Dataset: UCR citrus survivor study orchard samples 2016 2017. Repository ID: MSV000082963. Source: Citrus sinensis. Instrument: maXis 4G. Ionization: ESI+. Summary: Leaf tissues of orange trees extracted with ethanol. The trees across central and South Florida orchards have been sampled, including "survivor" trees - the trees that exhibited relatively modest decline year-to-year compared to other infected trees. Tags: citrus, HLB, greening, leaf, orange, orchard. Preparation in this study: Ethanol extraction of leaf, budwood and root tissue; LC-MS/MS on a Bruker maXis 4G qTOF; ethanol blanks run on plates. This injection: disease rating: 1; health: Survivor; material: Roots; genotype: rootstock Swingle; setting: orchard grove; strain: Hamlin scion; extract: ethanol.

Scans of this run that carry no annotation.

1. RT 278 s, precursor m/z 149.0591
105.031 12
106.038 6
121.085 5
132.006 8
134.061 9
149.060 100

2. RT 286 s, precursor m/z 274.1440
109.101 5
172.077 23
185.807 6
188.073 19
191.059 19
201.053 8
202.053 7
202.085 42
203.095 10
204.087 6
206.083 31
207.084 7
213.078 6
224.109 11
226.090 19
226.119 5
228.096 7
229.071 5
229.090 6
241.937 5
255.195 5
256.110 5
256.135 16
257.137 6
261.084 5
271.104 6
272.086 5
274.142 100

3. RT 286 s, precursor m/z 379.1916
85.028 2
95.009 12
129.915 2
133.090 2
135.118 2
138.981 2
158.942 4
159.009 100
160.008 2
161.006 4
163.149 2
202.054 2
213.045 2
215.029 1
215.067 2
236.992 1
243.129 2
243.175 3
277.188 2
282.084 2
296.726 2
298.993 2
313.137 2
334.093 1
343.154 2
357.330 2
372.264 2
379.192 29

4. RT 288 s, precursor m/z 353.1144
125.087 2
134.058 3
151.153 2
153.092 2
159.126 2
213.071 2
227.155 3
253.061 3
269.055 3
277.062 3
281.059 2
283.073 2
292.090 3
295.074 12
296.133 3
297.049 3
298.059 16
299.059 5
306.157 10
307.108 2
311.095 3
323.065 32
324.066 4
325.117 3
333.058 4
337.232 2
338.096 5
353.113 100

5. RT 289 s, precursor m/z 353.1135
130.062 3
187.071 3
188.042 3
221.049 3
253.058 3
257.064 5
267.889 3
269.056 7
295.072 15
298.058 26
303.092 5
306.158 8
310.026 3
311.079 3
313.107 3
313.163 3
323.070 8
324.086 3
325.068 4
325.114 8
325.153 3
326.115 4
330.153 4
333.071 3
335.093 4
337.096 3
337.239 3
353.112 100

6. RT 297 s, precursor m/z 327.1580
137.034 10
144.082 9
145.084 9
146.092 9
159.119 10
191.072 11
203.033 19
207.965 11
210.116 12
212.074 9
227.074 13
228.074 13
238.742 12
239.070 13
241.046 18
242.038 11
243.062 8
259.098 10
262.053 9
270.065 9
271.098 42
274.128 9
279.111 8
285.018 9
285.278 14
297.119 31
307.102 10
327.157 100

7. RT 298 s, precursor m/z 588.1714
127.038 6
200.073 6
212.109 5
217.084 5
246.046 6
254.084 5
262.205 9
271.048 5
272.091 16
274.059 6
282.082 6
286.062 6
310.077 6
324.090 6
325.102 11
328.168 5
331.001 7
340.118 100
341.120 7
342.126 10
363.016 6
438.112 6
444.158 6
511.219 7
532.416 6
569.183 10
585.327 10
588.167 63

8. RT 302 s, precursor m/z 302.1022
119.084 2
167.072 2
194.056 2
200.993 2
214.122 3
216.066 3
230.039 2
230.084 3
230.190 2
231.063 3
242.029 2
242.093 4
243.094 2
244.059 13
255.051 2
257.069 5
258.071 6
259.084 4
267.199 2
269.064 6
270.076 2
272.055 21
274.048 2
283.131 2
286.074 7
287.077 88
288.081 7
302.100 100

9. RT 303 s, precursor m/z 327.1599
84.956 9
139.005 10
145.032 10
151.030 10
159.041 11
175.039 13
175.066 12
199.077 12
205.061 10
215.039 10
227.068 13
231.059 11
232.052 10
239.060 15
240.066 18
241.052 19
241.086 11
253.086 26
255.063 29
259.093 12
271.100 36
272.094 19
282.115 12
285.111 27
297.114 35
298.117 15
325.087 10
327.157 100

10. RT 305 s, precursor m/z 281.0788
80.947 10
93.069 5
113.063 10
155.091 7
161.898 6
178.095 7
179.092 7
189.051 6
192.945 3
198.091 6
206.056 6
206.094 8
209.081 6
219.105 6
220.108 8
220.938 9
235.065 9
236.169 9
237.054 6
238.115 10
245.133 7
263.107 7
265.031 8
269.074 9
278.110 15
279.200 8
281.082 100

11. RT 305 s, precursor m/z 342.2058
81.924 5
86.022 9
87.045 3
121.029 9
161.131 5
164.070 19
180.065 79
193.169 5
226.049 4
232.050 4
238.105 3
239.059 5
240.062 4
242.988 5
245.077 4
251.102 4
253.976 3
264.069 6
282.079 19
282.187 4
283.081 5
309.111 4
310.069 19
325.089 9
325.860 4
340.119 100
340.182 4
342.206 78

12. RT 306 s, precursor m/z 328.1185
135.042 8
194.062 9
217.055 14
229.997 8
231.038 9
238.084 8
239.072 37
242.081 11
247.028 8
252.290 9
253.087 14
254.083 19
255.086 17
258.117 8
259.089 11
267.084 11
270.078 18
271.098 18
272.092 12
285.108 43
286.123 10
297.108 19
306.105 9
310.104 24
314.031 8
326.033 10
326.135 52
328.118 100

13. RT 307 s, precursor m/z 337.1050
76.998 4
89.044 4
112.085 4
143.071 6
158.010 4
161.019 5
173.137 4
185.040 5
195.052 4
200.031 5
239.027 10
249.109 5
264.085 5
267.054 7
281.079 5
282.022 4
282.079 8
283.068 4
298.962 6
308.021 6
310.071 11
312.771 4
316.883 6
318.187 5
325.097 8
334.229 5
335.218 6
337.102 100

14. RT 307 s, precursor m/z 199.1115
128.065 8
129.069 13
135.945 3
145.063 3
146.066 4
152.023 3
156.062 4
156.095 5
157.067 9
158.004 7
158.067 9
158.959 5
159.112 3
159.945 7
165.063 3
169.066 7
170.827 7
171.053 6
171.082 9
171.123 6
174.975 4
176.979 4
181.104 10
184.085 15
185.089 4
192.981 3
197.101 7
199.115 100

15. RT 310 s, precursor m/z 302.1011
110.027 8
137.043 8
175.032 9
182.094 9
188.039 11
194.039 10
196.110 10
201.041 20
202.043 9
203.087 7
227.081 7
229.048 26
229.086 7
230.049 11
241.081 12
243.104 11
244.058 26
245.071 8
254.048 7
256.065 7
259.092 29
269.172 8
272.056 17
282.988 7
287.078 86
289.053 13
289.240 8
302.103 100

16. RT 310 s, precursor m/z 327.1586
82.073 9
113.050 8
117.087 9
135.004 10
193.049 15
195.066 11
205.047 10
213.061 19
215.055 10
220.936 10
239.072 25
241.046 21
243.091 8
251.118 12
252.982 9
253.110 9
256.073 12
259.090 15
271.089 34
272.131 12
285.113 16
287.067 10
289.194 9
290.145 12
295.144 12
311.121 9
325.137 9
327.156 100

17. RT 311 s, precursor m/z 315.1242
105.034 17
147.047 5
149.060 100
161.042 8
172.046 10
187.042 14
199.097 7
199.945 8
203.087 7
226.096 8
229.091 5
244.059 6
245.081 10
250.057 9
250.153 4
254.909 7
269.030 11
273.112 17
280.070 8
281.020 10
286.068 8
291.019 8
296.168 5
298.229 6
302.008 4
302.080 12
307.207 8
313.127 10

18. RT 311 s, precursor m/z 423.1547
79.099 10
81.035 11
162.057 8
177.070 8
180.091 8
187.146 11
217.052 9
219.137 7
225.080 7
231.083 7
236.102 7
241.078 7
252.950 7
259.169 7
278.076 8
283.040 9
318.211 7
324.095 7
371.011 7
379.104 8
379.130 7
380.385 7
393.111 10
395.116 8
407.303 7
409.118 10
421.218 9
423.157 100

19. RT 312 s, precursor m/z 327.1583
85.029 12
141.074 12
145.015 9
154.065 12
158.009 12
171.086 10
183.084 26
187.085 11
207.098 10
221.058 10
234.100 10
239.076 13
241.049 15
243.100 13
253.088 10
255.070 16
259.099 23
264.713 10
269.076 15
269.123 11
271.098 55
285.115 27
287.078 10
297.113 23
301.147 11
311.139 18
325.129 11
327.156 100

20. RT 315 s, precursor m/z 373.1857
83.038 3
101.058 5
110.967 3
111.039 5
129.102 3
135.044 4
141.091 5
161.093 3
169.085 9
170.087 4
177.124 5
187.096 32
194.076 3
204.101 3
227.132 5
237.738 3
239.103 3
243.103 27
248.103 4
255.098 11
299.161 4
320.121 3
324.717 4
327.163 7
355.145 6
371.176 3
371.255 3
373.183 100

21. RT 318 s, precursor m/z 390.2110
111.045 6
129.055 8
130.057 3
141.086 3
167.075 3
169.087 4
187.095 33
188.100 7
189.102 3
203.069 3
227.125 10
245.137 7
253.983 4
272.057 3
272.125 4
307.113 5
331.083 7
333.104 3
348.899 3
372.032 3
373.043 3
373.187 100
374.184 12
376.142 3
377.169 3
379.085 3
388.154 4
390.206 4

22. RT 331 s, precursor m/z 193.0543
105.030 3
106.064 2
119.047 2
133.027 8
142.048 3
143.029 4
147.106 2
150.034 7
151.985 2
152.022 5
155.051 2
155.090 5
160.016 5
161.041 7
167.026 2
168.991 2
169.928 2
170.043 33
170.152 2
170.883 1
177.963 2
177.984 2
178.028 33
179.032 8
179.048 6
181.033 3
181.054 3
193.052 100

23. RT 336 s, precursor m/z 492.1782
85.066 2
113.842 1
125.097 2
175.036 6
201.047 2
229.088 3
245.079 4
251.067 16
256.098 3
258.078 2
264.099 100
265.104 11
266.058 2
266.102 5
269.078 7
282.112 26
283.112 4
286.072 2
305.121 2
321.246 2
343.280 2
402.257 3
445.185 2
481.677 2
489.148 3
489.220 4
490.191 2
490.236 4

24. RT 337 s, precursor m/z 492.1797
175.039 4
229.080 3
239.114 2
245.083 3
245.107 2
251.070 14
261.186 3
264.101 100
265.102 20
269.074 5
270.083 4
275.077 2
282.109 11
283.109 3
286.068 7
293.091 2
340.127 2
373.177 7
383.238 2
386.452 2
401.242 9
402.246 5
424.949 2
445.236 16
446.233 4
489.153 3
489.225 70
490.229 33

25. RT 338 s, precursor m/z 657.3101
129.056 2
153.055 2
181.088 3
182.073 2
187.098 5
203.040 2
213.050 2
222.127 2
223.102 2
224.088 2
227.087 3
245.141 6
267.119 3
269.094 2
274.109 2
279.196 2
355.138 2
413.180 17
414.183 5
416.179 2
429.097 2
453.214 8
482.680 2
489.223 3
541.088 2
560.008 2
620.722 2
657.310 100

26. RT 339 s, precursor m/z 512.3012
107.997 3
156.057 3
169.076 3
177.155 4
205.099 4
227.030 3
229.086 6
251.070 8
252.073 3
256.108 4
281.077 12
283.091 5
286.067 4
288.092 3
300.082 3
323.104 4
331.204 3
393.241 3
407.097 3
469.118 5
474.244 3
482.113 3
496.114 8
499.492 3
509.161 3
510.086 3
510.169 3
512.300 100

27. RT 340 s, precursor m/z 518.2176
131.046 8
175.034 5
187.035 3
189.055 50
203.073 15
204.075 4
215.072 7
217.086 4
229.087 16
251.068 5
261.183 3
267.103 9
272.055 3
281.119 36
282.117 6
307.137 8
308.142 4
377.101 3
389.102 3
399.080 3
427.120 3
429.130 3
441.133 4
455.150 4
483.182 100
484.181 31
485.191 4
505.163 11

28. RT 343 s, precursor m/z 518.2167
131.049 13
159.042 16
187.045 14
189.054 59
190.061 13
200.098 12
201.105 11
229.086 21
233.115 14
244.065 26
245.080 16
259.164 11
272.040 19
274.071 16
281.117 68
282.121 24
288.081 14
356.152 12
383.127 11
402.142 11
483.130 11
483.175 100
484.176 46
485.189 16
498.085 11
499.608 11
502.129 11
516.158 15

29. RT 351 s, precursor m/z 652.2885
203.070 2
267.062 10
268.066 1
285.072 7
286.076 1
367.150 1
369.131 100
370.135 21
371.142 2

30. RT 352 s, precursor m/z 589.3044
81.068 2
109.061 2
177.845 2
189.052 3
198.128 3
210.084 2
212.114 2
220.046 2
221.132 3
264.038 2
266.156 3
272.057 2
284.174 3
292.299 3
306.146 100
307.152 23
308.158 10
324.082 2
324.155 5
326.706 2
359.221 4
378.102 2
466.242 2
469.680 3
497.115 2
500.176 2
586.179 3
587.224 4

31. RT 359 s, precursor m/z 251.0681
79.052 4
85.063 6
97.068 5
162.128 7
189.105 6
201.162 5
223.081 5
226.961 5
236.028 5
239.079 4
249.185 26
251.066 100

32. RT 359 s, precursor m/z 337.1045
93.073 5
121.025 4
132.982 4
153.019 4
180.018 4
185.010 3
195.062 5
196.068 6
199.070 4
201.165 7
217.159 5
232.093 5
246.092 3
264.057 3
282.030 4
292.127 4
293.934 4
307.263 7
308.087 5
310.072 17
313.064 3
316.097 4
317.202 4
324.069 4
325.088 7
327.165 5
330.144 4
337.108 100

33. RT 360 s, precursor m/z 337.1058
81.050 5
93.029 4
121.021 4
133.102 4
144.089 4
153.020 12
165.066 3
167.080 5
196.061 3
197.067 6
205.086 5
213.087 4
219.174 5
266.079 4
268.067 3
271.052 6
283.075 5
284.058 5
286.043 4
295.085 4
302.127 3
310.068 7
311.081 4
325.092 12
326.857 4
335.180 5
335.231 7
337.103 100

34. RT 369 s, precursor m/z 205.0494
120.080 7
121.066 1
123.122 1
134.040 1
145.082 1
147.047 1
148.072 1
148.943 1
149.060 9
157.093 1
162.031 3
164.076 1
173.027 2
176.046 1
177.056 21
179.054 1
188.053 1
188.093 1
190.028 1
203.170 1
205.050 100

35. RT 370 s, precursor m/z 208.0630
116.064 10
123.057 7
125.004 9
128.950 13
140.982 9
149.063 8
167.035 12
168.038 9
175.023 12
175.087 13
176.041 78
179.066 7
184.990 10
185.045 100
185.189 11
186.966 9
187.034 12
188.046 9
191.033 7
194.052 19
200.043 11
205.054 8

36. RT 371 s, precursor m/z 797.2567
260.101 1
270.078 10
276.193 1
281.079 100
282.082 14
283.080 1
299.087 30
300.091 3
302.071 1
322.104 1
326.147 3
327.136 2
400.104 2
418.137 1
479.140 2
496.098 1
537.113 1
537.692 1
539.169 25
539.676 1
540.172 13
541.181 2
557.122 1
613.961 1
794.477 1

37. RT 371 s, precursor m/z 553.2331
195.106 6
208.116 4
267.062 6
285.067 6
286.069 4
297.061 4
300.084 6
312.085 6
324.085 4
398.108 5
433.117 4
434.128 7
448.137 4
449.124 4
450.142 4
463.166 6
465.142 23
466.137 5
478.191 6
479.165 4
480.171 27
481.172 7
495.191 100
496.193 23
497.205 11
550.220 31
551.225 9
553.233 69

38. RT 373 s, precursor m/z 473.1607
161.129 10
185.102 9
203.073 10
213.054 27
215.074 11
229.084 100
229.132 8
230.052 17
230.086 16
243.098 9
245.082 36
257.081 8
265.086 9
269.120 14
278.097 11
345.038 9
346.117 8
359.061 11
373.105 14
374.071 10
399.090 24
407.150 14
417.097 75
453.127 9
457.168 15
471.143 8
471.357 9
473.163 92

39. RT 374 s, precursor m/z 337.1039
81.065 6
125.014 6
159.116 5
175.150 10
189.132 8
201.042 6
204.043 7
211.139 6
213.054 7
230.080 5
233.193 4
235.171 5
255.023 4
258.030 5
259.087 5
268.046 4
271.164 8
273.066 7
277.070 6
280.089 8
286.866 5
288.078 9
296.076 5
305.011 5
317.104 8
319.204 5
320.030 9
337.102 100

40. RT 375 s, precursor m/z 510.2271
182.096 15
183.116 6
185.060 6
193.089 6
213.055 7
229.088 6
234.100 6
251.070 16
260.145 6
264.133 15
269.084 6
280.129 29
281.078 67
281.136 14
282.082 14
282.144 9
299.088 17
354.110 5
380.134 7
420.161 17
422.143 7
422.180 14
435.182 6
436.181 5
474.206 17
492.228 15
493.221 10
510.226 100

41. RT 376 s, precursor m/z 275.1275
131.049 3
145.161 3
146.111 3
172.074 3
176.046 48
177.094 3
178.052 3
186.087 3
202.123 5
203.035 3
204.016 5
204.040 92
205.042 12
205.882 3
218.056 4
219.065 44
220.066 10
226.085 3
229.048 3
229.093 4
233.078 6
234.093 4
255.083 4
256.277 5
257.123 3
258.184 6
264.101 3
275.126 100

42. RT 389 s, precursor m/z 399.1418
109.064 10
161.136 13
162.167 12
197.049 10
205.052 10
210.102 10
218.118 12
219.102 11
231.027 13
233.078 27
244.109 16
267.028 10
273.071 14
275.086 14
282.079 15
289.018 13
297.072 77
298.080 15
304.053 11
315.085 100
316.084 15
321.068 15
351.120 33
357.078 12
382.058 12
384.081 10
385.143 12
399.137 78

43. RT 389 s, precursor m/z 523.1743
147.083 6
172.080 6
203.021 6
229.129 6
235.136 13
236.104 7
243.064 8
243.102 12
244.058 8
246.112 6
265.086 39
266.083 6
266.158 8
280.087 6
280.133 8
281.082 100
282.078 14
283.092 25
284.175 10
297.181 6
299.090 30
377.169 6
393.120 6
433.940 6
478.881 7
485.184 7
520.202 7
523.175 28

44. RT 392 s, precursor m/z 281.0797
79.053 16
81.069 13
85.106 13
99.997 14
167.076 12
168.082 9
181.064 11
181.089 22
192.939 8
196.113 12
201.048 11
213.096 17
233.119 10
256.905 7
261.115 15
277.078 14
279.229 10
281.077 100

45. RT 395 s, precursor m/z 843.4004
129.057 6
187.094 8
227.085 7
245.127 8
246.142 8
267.117 6
281.081 6
284.047 5
324.118 16
339.109 5
354.082 6
354.135 63
355.138 27
356.136 5
373.183 5
376.120 7
413.147 6
413.182 24
414.171 5
432.234 5
446.104 7
453.213 12
512.205 5
519.197 20
599.272 18
745.210 9
763.224 7
843.398 100

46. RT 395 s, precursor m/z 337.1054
95.083 6
165.088 5
175.040 4
175.116 4
187.027 8
190.167 4
199.111 16
200.105 5
209.019 4
214.058 4
217.101 6
217.123 9
217.152 5
233.085 4
251.067 5
255.066 4
268.062 5
269.088 14
271.204 4
276.017 4
284.052 6
295.114 4
307.169 5
319.193 8
319.283 5
324.084 5
335.114 5
337.103 100

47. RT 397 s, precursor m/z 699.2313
294.073 4
295.081 2
309.104 1
313.304 1
324.123 31
325.129 4
346.041 2
346.105 56
347.112 15
348.111 7
349.140 1
354.093 2
354.134 12
355.130 3
361.242 2
373.241 2
374.098 2
375.251 2
376.026 3
376.062 1
376.116 100
377.119 17
378.124 5
382.162 2
387.137 2
394.120 3
416.100 2
671.105 3

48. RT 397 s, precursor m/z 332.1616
105.033 4
123.076 9
133.971 6
135.112 5
149.061 54
171.043 8
175.042 20
176.042 7
177.056 4
184.053 5
187.039 4
201.057 8
201.925 9
228.069 5
245.079 8
247.098 26
248.099 7
264.096 6
273.085 8
285.209 9
285.966 5
296.293 7
303.031 5
312.162 5
314.302 12
329.061 7
330.259 5
332.165 100

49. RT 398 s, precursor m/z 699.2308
245.101 4
259.171 4
294.075 10
297.240 4
324.084 6
324.122 86
325.130 24
326.132 7
346.055 7
346.105 80
347.111 7
354.140 6
361.243 8
363.017 6
365.126 7
366.012 5
375.251 12
376.024 4
376.116 100
377.037 4
377.119 23
394.121 7
535.703 4
624.200 4
656.089 4
671.107 5
672.116 7
686.143 4

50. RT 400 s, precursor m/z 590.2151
196.112 7
198.974 6
201.131 6
214.051 7
245.119 8
258.081 7
267.098 96
268.097 13
273.075 9
283.202 6
285.112 25
308.128 6
346.105 100
347.111 20
347.218 7
349.139 24
363.054 19
365.088 6
413.257 7
451.318 6
469.340 14
485.322 8
487.353 6
510.117 6
531.234 6
545.293 6
587.257 8
588.270 11

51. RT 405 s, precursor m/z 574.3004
157.098 6
187.096 7
203.034 10
215.034 7
219.067 9
231.065 28
258.084 10
259.097 39
273.076 11
285.104 9
287.126 20
305.152 6
313.144 100
314.112 7
314.147 46
315.148 7
329.139 18
335.126 8
367.196 12
369.174 6
391.200 6
455.207 8
462.033 6
557.284 19
558.293 6
559.275 9
571.242 7
572.251 7
